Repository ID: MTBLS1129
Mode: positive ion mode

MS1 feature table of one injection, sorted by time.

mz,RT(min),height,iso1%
543.275,2.21,2.8e4,24
291.115,2.21,1.1e4,29
200.604,2.21,8.8e3,-
433.561,2.21,4.9e3,-
202.014,2.21,4.7e3,-
231.907,2.21,4.6e3,-
334.162,2.22,2.8e4,18
120.080,2.22,1.1e4,-
253.131,2.22,8.2e3,-
403.895,2.22,4.7e3,-
446.258,2.22,3.2e4,17
593.328,2.22,3.1e4,26
417.244,2.22,3.0e4,18
316.143,2.22,2.2e4,30
447.260,2.22,6.4e3,25
637.289,2.22,6.4e3,-
402.191,2.22,5.7e3,-
349.207,2.22,5.4e3,-
615.308,2.22,5.0e3,-
213.160,2.23,1.8e4,-
376.195,2.23,1.2e4,38
373.197,2.23,1.1e4,38
395.170,2.23,8.4e3,46
403.159,2.23,8.1e3,32
388.152,2.23,7.5e3,39
767.359,2.23,5.0e3,39
261.782,2.23,4.2e3,-
256.459,2.23,3.4e4,41
472.757,2.23,3.3e4,49
356.206,2.23,2.6e4,43
365.557,2.23,1.3e4,-
430.230,2.23,1.3e4,23
365.905,2.23,8.8e3,-
185.165,2.23,8.0e3,-
334.649,2.23,7.6e3,-
392.171,2.23,5.9e3,41
328.156,2.23,4.2e3,55
420.259,2.24,6.6e3,-
606.315,2.25,5.9e3,55
266.648,2.26,1.9e4,-
480.263,2.26,1.6e4,52
403.877,2.26,1.6e4,63
536.800,2.26,1.0e4,50
296.157,2.26,6.2e3,-
272.936,2.26,5.8e3,-
576.250,2.26,5.7e3,39
586.339,2.26,3.2e4,57
390.214,2.26,1.4e4,-
532.286,2.26,1.2e4,29
461.247,2.26,7.8e3,-
605.309,2.26,6.5e3,61
303.413,2.26,5.8e3,-
229.155,2.27,1.8e4,-
285.622,2.27,8.6e3,-
270.191,2.27,5.8e3,-
318.176,2.27,2.8e4,44
330.825,2.27,7.4e3,46
495.732,2.27,5.7e3,-
239.969,2.27,5.4e3,-
312.173,2.27,5.2e3,56
142.976,2.28,2.3e4,-
502.249,2.28,5.8e3,-
477.757,2.28,4.8e3,-
340.687,2.29,3.3e4,37
359.659,2.29,1.1e4,-
557.784,2.29,8.5e3,62
680.354,2.29,6.8e3,-
397.704,2.29,5.9e3,-
446.259,2.29,2.2e4,-
366.191,2.29,1.7e4,62
261.425,2.30,3.4e4,-
139.053,2.30,2.0e4,-
323.101,2.30,1.9e4,12
298.096,2.30,1.4e4,15
392.957,2.30,9.8e3,-
561.822,2.30,8.0e3,-
177.112,2.30,6.5e3,-
272.933,2.30,6.1e3,-
136.062,2.30,5.9e3,-
314.567,2.30,5.5e3,-
393.207,2.30,4.9e3,-
523.270,2.30,4.4e3,81
544.059,2.30,7.5e3,-
561.564,2.30,6.8e3,89
543.806,2.30,6.4e3,-
314.370,2.30,5.7e3,-
588.820,2.30,5.6e3,-
571.055,2.30,5.4e3,49
588.570,2.30,5.4e3,-
571.308,2.30,5.3e3,-
236.999,2.30,4.5e3,-
133.085,2.31,1.6e4,-
375.186,2.31,8.3e3,25
345.150,2.31,7.7e3,-
569.319,2.31,1.1e4,-
569.068,2.31,9.0e3,73
566.256,2.31,7.5e3,62
70.013,2.31,5.3e3,-
660.800,2.31,5.0e3,68
551.561,2.32,9.0e3,-
551.309,2.32,8.4e3,-
346.858,2.32,6.8e3,69
537.794,2.32,6.5e3,-
551.818,2.32,5.8e3,-
758.756,2.32,5.0e3,-
734.738,2.32,4.7e3,118
629.361,2.32,2.0e4,-
217.083,2.32,9.1e3,-
423.257,2.32,8.7e3,46
334.154,2.32,8.5e3,-
275.111,2.32,7.7e3,-
673.325,2.32,7.3e3,-
537.786,2.32,6.7e3,-
360.193,2.32,6.3e3,62
589.303,2.32,4.7e3,52
229.155,2.33,1.2e4,-
651.341,2.33,6.9e3,-
346.221,2.33,6.6e3,-
243.184,2.33,2.1e4,-
284.071,2.33,7.3e3,-
341.010,2.33,4.4e3,-
188.318,2.34,3.4e4,-
117.059,2.34,3.3e4,-
132.081,2.34,3.1e4,-
115.055,2.34,3.1e4,-
142.065,2.34,1.9e4,-
130.065,2.34,1.8e4,13
622.326,2.34,1.3e4,-
243.044,2.34,1.1e4,-
306.040,2.34,9.8e3,-
622.577,2.34,9.0e3,-
160.075,2.34,8.6e3,-
498.067,2.34,7.3e3,-
373.002,2.34,6.7e3,-
497.863,2.34,5.7e3,-
91.054,2.34,4.9e3,-
622.827,2.34,4.8e3,-
443.247,2.34,4.6e3,-
289.049,2.34,2.0e4,-
227.081,2.34,1.6e4,-
498.266,2.34,5.7e3,-
442.991,2.34,4.6e3,-
329.198,2.34,4.3e3,-
442.997,2.35,4.7e3,54
414.908,2.35,4.6e3,73
590.311,2.35,2.3e4,-
416.242,2.35,1.9e4,13
279.092,2.35,7.3e3,-
472.255,2.35,6.7e3,-
318.166,2.35,5.6e3,-
590.063,2.36,1.8e4,72
708.358,2.36,1.7e4,49
566.891,2.36,1.3e4,-
708.111,2.36,1.2e4,116
567.089,2.36,1.0e4,-
566.689,2.36,9.4e3,-
472.455,2.36,8.6e3,-
325.517,2.36,6.7e3,-
567.293,2.36,6.1e3,-
574.481,2.36,6.1e3,-
594.806,2.36,6.1e3,59
547.634,2.36,5.1e3,84
290.480,2.36,4.5e3,-
654.339,2.36,4.5e3,-
717.842,2.36,4.4e3,-
529.282,2.36,4.3e3,-
590.809,2.37,6.0e3,-
574.681,2.37,4.9e3,-
386.629,2.37,2.0e4,40
734.302,2.37,1.9e4,35
410.226,2.37,7.7e3,42
512.276,2.37,4.4e3,44
410.233,2.38,7.4e3,-
577.261,2.38,7.3e3,31
272.936,2.38,5.9e3,-
257.979,2.38,5.2e3,-
114.091,2.38,1.4e4,-
304.186,2.38,1.1e4,-
173.092,2.38,4.4e3,-
281.113,2.39,1.3e4,-
682.036,2.39,6.6e3,116
372.221,2.39,5.5e3,-
375.132,2.39,5.4e3,-
400.971,2.39,3.3e4,42
401.225,2.39,3.0e4,-
490.273,2.39,9.2e3,88
546.937,2.39,8.2e3,87
410.457,2.39,6.8e3,-
401.726,2.39,5.6e3,-
239.966,2.39,5.5e3,-
396.715,2.39,5.0e3,-
509.607,2.40,1.6e4,75
535.290,2.40,6.2e3,-
510.272,2.40,6.1e3,-
257.975,2.40,5.2e3,-
236.070,2.40,4.7e3,-
800.930,2.40,4.6e3,104
396.966,2.40,4.4e3,-
437.261,2.40,2.2e4,42
692.042,2.40,8.4e3,130
118.123,2.40,5.2e3,-
310.202,2.40,4.7e3,-
573.302,2.40,4.4e3,-
472.924,2.41,5.3e3,79
521.282,2.41,4.8e3,-
346.221,2.41,4.4e3,-
139.018,2.41,7.8e3,-
360.682,2.41,5.0e3,-
466.923,2.42,9.9e3,64
126.991,2.42,4.5e3,-
236.999,2.42,4.5e3,-
261.143,2.42,2.3e4,-
676.339,2.42,7.0e3,45
455.206,2.42,5.3e3,72
676.083,2.42,5.2e3,110
437.575,2.42,5.1e3,-
332.175,2.42,5.0e3,-
663.326,2.42,4.7e3,-
429.469,2.43,1.1e4,46
558.290,2.43,7.2e3,35
558.037,2.43,7.1e3,76
572.288,2.43,1.6e4,92
549.754,2.43,1.3e4,51
366.837,2.43,1.1e4,-
429.719,2.43,9.9e3,-
558.284,2.43,7.3e3,35
379.486,2.43,6.1e3,55
160.075,2.43,5.7e3,-
476.717,2.43,4.8e3,-
177.112,2.44,1.5e4,-
133.086,2.44,1.4e4,-
367.126,2.44,1.0e4,-
475.915,2.44,6.9e3,54
239.149,2.44,4.8e3,-
362.636,2.44,2.5e4,33
703.360,2.44,9.6e3,38
328.231,2.44,8.6e3,-
381.610,2.44,8.3e3,-
513.264,2.44,7.2e3,31
505.275,2.44,7.2e3,55
371.157,2.44,7.0e3,36
155.155,2.45,1.4e4,-
272.933,2.45,6.3e3,-
359.227,2.45,4.5e3,-
255.945,2.45,1.2e4,-
118.122,2.46,5.2e3,-
651.806,2.46,3.2e4,63
548.949,2.46,1.2e4,85
273.951,2.46,5.5e3,-
382.157,2.46,5.3e3,-
460.170,2.46,5.0e3,-
506.519,2.47,3.3e4,-
447.521,2.47,2.3e4,73
436.195,2.47,2.0e4,22
405.419,2.47,1.4e4,-
319.135,2.47,1.1e4,-
674.683,2.47,1.0e4,96
507.022,2.47,9.8e3,-
335.897,2.47,8.4e3,35
547.949,2.47,8.2e3,83
341.116,2.47,7.4e3,-
515.755,2.47,7.4e3,81
443.685,2.47,6.7e3,-
417.750,2.47,6.1e3,-
336.145,2.47,5.7e3,-
670.780,2.47,5.1e3,74
442.196,2.47,5.0e3,33
486.289,2.47,5.0e3,-
413.005,2.47,4.6e3,-
506.267,2.48,3.1e4,64
454.726,2.48,1.4e4,-
488.281,2.48,1.1e4,26
353.906,2.48,1.0e4,-
617.326,2.48,7.4e3,30
516.006,2.48,6.9e3,48
304.160,2.48,5.1e3,-
412.806,2.48,4.4e3,-
405.815,2.48,4.4e3,-
471.205,2.48,3.3e4,62
353.655,2.48,1.5e4,31
405.211,2.48,9.3e3,-
483.851,2.48,7.6e3,-
706.294,2.48,7.0e3,66
405.620,2.48,6.8e3,-
465.876,2.48,5.7e3,121
461.249,2.48,4.9e3,74
477.561,2.49,3.3e4,70
534.739,2.49,1.4e4,38
715.834,2.49,9.0e3,71
301.119,2.49,6.4e3,-
174.022,2.50,1.7e4,-
128.019,2.50,1.4e4,-
505.264,2.50,1.3e4,75
522.290,2.50,1.1e4,61
771.869,2.50,9.1e3,85
760.881,2.50,2.5e4,84
779.851,2.50,1.1e4,93
532.890,2.50,7.9e3,65
514.916,2.50,6.5e3,98
400.168,2.50,5.4e3,-
507.595,2.50,4.9e3,101
352.219,2.51,6.2e3,-
344.180,2.51,6.0e3,-
252.094,2.51,5.3e3,-
126.991,2.51,4.4e3,-
198.940,2.52,1.6e4,-
188.919,2.52,1.3e4,-
318.878,2.52,1.1e4,-
231.908,2.52,8.8e3,-
120.080,2.52,8.2e3,-
255.945,2.52,1.2e4,-
585.374,2.52,9.9e3,-
455.737,2.52,5.2e3,53
388.684,2.53,1.4e4,77
548.528,2.53,9.0e3,84
528.554,2.53,8.4e3,58
398.167,2.53,6.9e3,72
842.371,2.53,5.9e3,46
314.342,2.53,4.7e3,-
517.908,2.53,2.9e4,87
535.882,2.53,2.9e4,72
784.343,2.53,2.6e4,83
490.208,2.53,1.9e4,79
402.415,2.53,1.8e4,-
488.281,2.53,1.6e4,-
776.357,2.53,1.6e4,74
617.323,2.53,1.3e4,26
388.934,2.53,1.1e4,41
530.891,2.53,1.1e4,-
803.317,2.53,1.1e4,74
417.244,2.53,9.3e3,-
795.325,2.53,8.6e3,88
398.419,2.53,6.7e3,35
396.672,2.53,6.2e3,-
622.292,2.53,6.2e3,-
504.581,2.53,6.0e3,74
543.205,2.53,5.9e3,97
192.066,2.53,5.2e3,-
393.678,2.53,5.1e3,-
745.382,2.53,5.0e3,41
814.308,2.53,4.4e3,81
517.774,2.53,4.3e3,-
688.361,2.53,4.3e3,-
360.190,2.54,1.9e4,37
146.060,2.54,1.3e4,-
295.128,2.54,6.4e3,-
307.396,2.54,6.2e3,-
304.820,2.54,6.1e3,-
613.782,2.54,5.1e3,80
594.803,2.54,2.3e4,56
437.754,2.54,1.3e4,43
409.522,2.54,1.2e4,70
521.269,2.54,7.4e3,-
820.897,2.54,7.3e3,92
456.727,2.54,7.2e3,-
560.254,2.55,9.1e3,84
460.925,2.55,8.2e3,-
520.253,2.55,6.7e3,74
588.776,2.55,4.3e3,-
471.219,2.56,1.2e4,44
133.085,2.56,5.9e3,-
177.113,2.56,4.3e3,-
183.078,2.56,1.6e4,-
349.521,2.56,1.3e4,-
333.802,2.56,7.5e3,54
359.152,2.56,6.8e3,59
470.009,2.56,6.6e3,-
469.761,2.56,6.5e3,57
500.195,2.56,5.9e3,50
372.258,2.56,5.9e3,-
427.702,2.56,4.9e3,-
257.975,2.57,4.6e3,-
585.704,2.57,4.3e3,-
519.251,2.57,2.5e4,55
566.732,2.57,1.8e4,56
390.807,2.57,9.6e3,51
558.748,2.57,7.6e3,-
372.832,2.57,5.5e3,54
570.261,2.57,4.9e3,55
463.910,2.58,6.9e3,76
491.753,2.58,5.0e3,-
358.198,2.58,1.4e4,-
474.245,2.58,5.1e3,51
474.495,2.58,4.9e3,-
443.255,2.59,1.0e4,40
602.245,2.59,7.7e3,-
602.754,2.59,5.1e3,-
246.167,2.59,5.0e3,-
401.840,2.59,2.5e4,63
459.987,2.59,2.4e4,43
460.240,2.59,2.3e4,-
612.981,2.59,1.5e4,85
461.268,2.59,1.2e4,41
386.731,2.59,8.9e3,36
469.730,2.59,7.6e3,-
469.475,2.59,7.4e3,-
471.595,2.59,6.0e3,-
385.142,2.59,4.7e3,-
363.162,2.60,6.5e3,-
414.485,2.60,4.4e3,87
